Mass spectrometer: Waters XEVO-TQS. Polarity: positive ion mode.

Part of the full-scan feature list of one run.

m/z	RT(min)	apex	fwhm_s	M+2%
401.843	0.09	1.3e7	13	-
488.069	0.14	1.2e7	7	-
834.034	0.16	1.6e7	24	-
401.971	0.22	1.3e7	14	-
488.453	0.25	1.4e7	7	-
362.794	0.27	1.4e7	21	-
415.158	0.27	1.3e7	10	-
181.175	0.29	1.4e7	10	-
460.672	0.33	1.4e7	9	-
488.197	0.33	1.2e7	15	-
761.067	0.36	1.4e7	12	-
402.483	0.38	1.5e7	23	-
326.049	0.38	1.3e7	8	-
612.441	0.38	1.2e7	7	-
488.005	0.40	1.4e7	23	-
571.411	0.40	1.2e7	8	-
180.855	0.42	1.5e7	8	-
325.985	0.42	1.4e7	20	-
349.351	0.45	1.4e7	15	-
570.835	0.45	1.3e7	12	-
571.347	0.47	1.3e7	9	-
833.970	0.51	1.5e7	25	-
686.819	0.53	1.5e7	7	-
401.971	0.54	1.4e7	17	-
460.672	0.54	1.3e7	13	-
488.133	0.56	1.6e7	8	-
488.389	0.56	1.5e7	7	-
542.670	0.56	1.4e7	11	-
537.229	0.56	1.3e7	9	-
536.333	0.60	1.5e7	28	-
370.860	0.62	1.3e7	4	-
537.869	0.62	1.3e7	8	-
415.030	0.64	2.6e7	13	-
415.222	0.64	2.6e7	20	-
415.158	0.64	2.5e7	21	-
415.094	0.64	2.4e7	46	-
414.902	0.64	2.3e7	33	-
414.966	0.64	2.3e7	11	-
414.838	0.64	2.2e7	29	-
415.286	0.64	2.1e7	35	-
